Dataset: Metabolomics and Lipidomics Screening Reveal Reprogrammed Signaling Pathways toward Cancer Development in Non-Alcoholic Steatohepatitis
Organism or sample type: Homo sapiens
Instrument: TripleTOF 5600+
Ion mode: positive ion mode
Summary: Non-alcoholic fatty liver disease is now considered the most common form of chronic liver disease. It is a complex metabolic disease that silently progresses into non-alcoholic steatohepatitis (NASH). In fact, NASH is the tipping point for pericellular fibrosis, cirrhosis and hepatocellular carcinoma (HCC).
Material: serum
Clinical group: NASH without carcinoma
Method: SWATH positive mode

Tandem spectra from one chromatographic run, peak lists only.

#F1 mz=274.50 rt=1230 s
- m_z = 149.024 i = 100
- m_z = 150.026 i = 12
- m_z = 237.221 i = 12
- m_z = 219.211 i = 11
- m_z = 269.247 i = 10
- m_z = 205.087 i = 6
- m_z = 270.275 i = 6
- m_z = 256.301 i = 5
- m_z = 135.116 i = 5
- m_z = 121.101 i = 5

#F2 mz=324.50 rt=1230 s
- m_z = 269.250 i = 100
- m_z = 319.302 i = 73
- m_z = 129.020 i = 40
- m_z = 237.224 i = 39
- m_z = 139.004 i = 38
- m_z = 301.288 i = 37
- m_z = 219.211 i = 36
- m_z = 309.242 i = 30
- m_z = 185.083 i = 29
- m_z = 304.301 i = 24

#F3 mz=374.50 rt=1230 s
- m_z = 360.368 i = 100
- m_z = 149.024 i = 94
- m_z = 185.083 i = 93
- m_z = 129.020 i = 58
- m_z = 195.125 i = 51
- m_z = 357.284 i = 49
- m_z = 363.307 i = 47
- m_z = 105.070 i = 44
- m_z = 259.157 i = 40
- m_z = 333.282 i = 32

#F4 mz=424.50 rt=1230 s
- m_z = 185.081 i = 100
- m_z = 186.083 i = 85
- m_z = 129.017 i = 70
- m_z = 157.013 i = 50
- m_z = 139.002 i = 50
- m_z = 259.154 i = 49
- m_z = 329.159 i = 39
- m_z = 217.035 i = 31
- m_z = 273.097 i = 28
- m_z = 361.222 i = 27

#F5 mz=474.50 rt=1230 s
- m_z = 105.069 i = 100
- m_z = 465.357 i = 83
- m_z = 447.346 i = 78
- m_z = 429.336 i = 73
- m_z = 415.349 i = 41
- m_z = 431.352 i = 39
- m_z = 411.323 i = 38
- m_z = 467.365 i = 38
- m_z = 466.357 i = 37
- m_z = 449.360 i = 36

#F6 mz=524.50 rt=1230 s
- m_z = 489.227 i = 100
- m_z = 490.231 i = 59
- m_z = 105.070 i = 56
- m_z = 503.315 i = 50
- m_z = 249.113 i = 47
- m_z = 501.394 i = 32
- m_z = 507.359 i = 31
- m_z = 369.170 i = 31
- m_z = 505.332 i = 30
- m_z = 504.321 i = 21

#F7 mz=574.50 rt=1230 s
- m_z = 559.469 i = 100
- m_z = 556.438 i = 75
- m_z = 557.361 i = 73
- m_z = 279.231 i = 57
- m_z = 561.481 i = 55
- m_z = 560.470 i = 43
- m_z = 557.447 i = 41
- m_z = 539.413 i = 29
- m_z = 558.370 i = 27
- m_z = 553.418 i = 27

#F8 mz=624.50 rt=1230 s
- m_z = 619.484 i = 100
- m_z = 621.396 i = 67
- m_z = 617.448 i = 50
- m_z = 610.183 i = 49
- m_z = 615.439 i = 49
- m_z = 601.467 i = 41
- m_z = 620.487 i = 39
- m_z = 600.466 i = 34
- m_z = 605.407 i = 34
- m_z = 609.456 i = 34

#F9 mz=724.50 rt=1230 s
- m_z = 714.542 i = 100
- m_z = 184.074 i = 95
- m_z = 715.531 i = 56
- m_z = 711.482 i = 35
- m_z = 722.530 i = 34
- m_z = 716.541 i = 27
- m_z = 703.562 i = 22
- m_z = 702.557 i = 19
- m_z = 713.429 i = 19
- m_z = 701.558 i = 17

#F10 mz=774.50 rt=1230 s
- m_z = 758.566 i = 100
- m_z = 759.568 i = 58
- m_z = 760.578 i = 43
- m_z = 184.073 i = 38
- m_z = 761.585 i = 18
- m_z = 756.552 i = 7
- m_z = 762.590 i = 7
- m_z = 185.077 i = 6
- m_z = 737.453 i = 5
- m_z = 757.553 i = 5

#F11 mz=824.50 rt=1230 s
- m_z = 441.192 i = 100
- m_z = 808.582 i = 60
- m_z = 806.572 i = 60
- m_z = 820.527 i = 52
- m_z = 810.597 i = 49
- m_z = 184.074 i = 46
- m_z = 425.217 i = 40
- m_z = 811.634 i = 37
- m_z = 807.576 i = 35
- m_z = 809.590 i = 31

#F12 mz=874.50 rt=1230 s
- m_z = 855.539 i = 100
- m_z = 856.506 i = 76
- m_z = 859.527 i = 71
- m_z = 858.587 i = 62
- m_z = 627.534 i = 61
- m_z = 850.595 i = 51
- m_z = 853.521 i = 47
- m_z = 854.473 i = 44
- m_z = 425.213 i = 43
- m_z = 870.594 i = 42

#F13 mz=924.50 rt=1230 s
- m_z = 527.181 i = 100
- m_z = 528.182 i = 42
- m_z = 489.225 i = 28
- m_z = 627.535 i = 13
- m_z = 529.180 i = 13
- m_z = 490.224 i = 11
- m_z = 506.242 i = 10
- m_z = 441.188 i = 9
- m_z = 503.315 i = 8
- m_z = 628.533 i = 8

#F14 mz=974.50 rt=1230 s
- m_z = 489.228 i = 100
- m_z = 506.258 i = 57
- m_z = 490.231 i = 33
- m_z = 507.259 i = 26
- m_z = 503.316 i = 26
- m_z = 966.703 i = 23
- m_z = 487.329 i = 16
- m_z = 369.172 i = 15
- m_z = 576.458 i = 15
- m_z = 952.585 i = 15

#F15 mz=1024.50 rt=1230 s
- m_z = 527.180 i = 100
- m_z = 528.184 i = 28
- m_z = 1021.632 i = 14
- m_z = 529.178 i = 13
- m_z = 1012.662 i = 12
- m_z = 1015.539 i = 11
- m_z = 1009.676 i = 11
- m_z = 1010.690 i = 10
- m_z = 1017.558 i = 9
- m_z = 1015.410 i = 9

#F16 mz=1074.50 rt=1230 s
- m_z = 1069.616 i = 100
- m_z = 1058.568 i = 81
- m_z = 1065.901 i = 73
- m_z = 820.522 i = 55
- m_z = 797.513 i = 55
- m_z = 1067.613 i = 50
- m_z = 796.528 i = 50
- m_z = 1065.644 i = 50
- m_z = 1055.645 i = 50
- m_z = 1062.758 i = 47

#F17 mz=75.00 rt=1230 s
- m_z = 59.050 i = 100
- m_z = 69.046 i = 14
- m_z = 53.002 i = 14
- m_z = 60.053 i = 6
- m_z = 61.028 i = 4
- m_z = 61.043 i = 4
- m_z = 53.039 i = 4
- m_z = 73.064 i = 4
- m_z = 60.080 i = 4
- m_z = 65.038 i = 3

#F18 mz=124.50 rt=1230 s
- m_z = 118.085 i = 100
- m_z = 59.049 i = 85
- m_z = 121.030 i = 41
- m_z = 65.038 i = 37
- m_z = 73.064 i = 20
- m_z = 59.071 i = 19
- m_z = 93.061 i = 18
- m_z = 58.066 i = 18
- m_z = 122.093 i = 16
- m_z = 109.009 i = 14

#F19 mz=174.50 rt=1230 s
- m_z = 158.153 i = 100
- m_z = 149.022 i = 48
- m_z = 135.044 i = 28
- m_z = 170.093 i = 21
- m_z = 91.053 i = 17
- m_z = 93.060 i = 16
- m_z = 163.121 i = 15
- m_z = 162.115 i = 14
- m_z = 102.092 i = 13
- m_z = 132.078 i = 12

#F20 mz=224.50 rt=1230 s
- m_z = 149.024 i = 100
- m_z = 205.159 i = 84
- m_z = 119.085 i = 36
- m_z = 161.133 i = 33
- m_z = 105.070 i = 32
- m_z = 159.065 i = 29
- m_z = 220.181 i = 25
- m_z = 91.053 i = 22
- m_z = 221.149 i = 22
- m_z = 203.145 i = 20

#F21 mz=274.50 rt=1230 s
- m_z = 149.024 i = 100
- m_z = 237.222 i = 13
- m_z = 219.212 i = 13
- m_z = 269.249 i = 12
- m_z = 150.028 i = 9
- m_z = 135.117 i = 6
- m_z = 205.087 i = 6
- m_z = 57.070 i = 6
- m_z = 121.102 i = 6
- m_z = 95.085 i = 6

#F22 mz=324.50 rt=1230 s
- m_z = 269.246 i = 100
- m_z = 319.300 i = 89
- m_z = 219.209 i = 46
- m_z = 237.219 i = 44
- m_z = 281.244 i = 41
- m_z = 301.292 i = 37
- m_z = 309.236 i = 34
- m_z = 95.085 i = 30
- m_z = 139.002 i = 30
- m_z = 129.016 i = 29

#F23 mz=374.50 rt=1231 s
- m_z = 360.364 i = 100
- m_z = 185.080 i = 66
- m_z = 129.018 i = 60
- m_z = 149.022 i = 46
- m_z = 357.280 i = 44
- m_z = 333.277 i = 31
- m_z = 105.070 i = 27
- m_z = 195.122 i = 26
- m_z = 259.156 i = 26
- m_z = 363.309 i = 25

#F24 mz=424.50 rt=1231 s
- m_z = 185.081 i = 100
- m_z = 129.018 i = 70
- m_z = 157.014 i = 50
- m_z = 139.003 i = 48
- m_z = 259.155 i = 47
- m_z = 329.161 i = 39
- m_z = 217.036 i = 31
- m_z = 273.099 i = 29
- m_z = 213.077 i = 24
- m_z = 361.223 i = 24

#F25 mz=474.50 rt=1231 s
- m_z = 105.070 i = 100
- m_z = 465.360 i = 79
- m_z = 447.349 i = 74
- m_z = 429.339 i = 72
- m_z = 415.352 i = 46
- m_z = 431.351 i = 42
- m_z = 433.357 i = 40
- m_z = 467.373 i = 37
- m_z = 466.361 i = 34
- m_z = 411.329 i = 34

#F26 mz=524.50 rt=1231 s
- m_z = 489.229 i = 100
- m_z = 490.234 i = 50
- m_z = 105.070 i = 50
- m_z = 503.316 i = 45
- m_z = 249.112 i = 37
- m_z = 507.362 i = 35
- m_z = 501.393 i = 32
- m_z = 505.332 i = 30
- m_z = 369.172 i = 28
- m_z = 512.417 i = 21

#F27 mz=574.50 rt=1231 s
- m_z = 559.469 i = 100
- m_z = 556.439 i = 86
- m_z = 279.232 i = 65
- m_z = 557.362 i = 65
- m_z = 561.481 i = 61
- m_z = 560.472 i = 46
- m_z = 557.447 i = 39
- m_z = 539.413 i = 33
- m_z = 562.487 i = 32
- m_z = 545.488 i = 30

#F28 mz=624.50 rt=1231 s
- m_z = 619.483 i = 100
- m_z = 617.453 i = 67
- m_z = 621.399 i = 62
- m_z = 615.436 i = 59
- m_z = 620.489 i = 52
- m_z = 610.175 i = 49
- m_z = 601.471 i = 47
- m_z = 600.455 i = 41
- m_z = 609.448 i = 39
- m_z = 355.067 i = 36

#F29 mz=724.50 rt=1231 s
- m_z = 714.538 i = 100
- m_z = 184.074 i = 82
- m_z = 715.547 i = 53
- m_z = 716.539 i = 32
- m_z = 711.492 i = 31
- m_z = 722.524 i = 28
- m_z = 702.559 i = 21
- m_z = 703.576 i = 19
- m_z = 701.556 i = 16
- m_z = 712.477 i = 14

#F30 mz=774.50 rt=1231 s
- m_z = 758.568 i = 100
- m_z = 759.572 i = 54
- m_z = 184.073 i = 45
- m_z = 760.581 i = 40
- m_z = 761.586 i = 17
- m_z = 756.549 i = 8
- m_z = 185.076 i = 7
- m_z = 762.582 i = 6
- m_z = 757.563 i = 5
- m_z = 284.332 i = 3
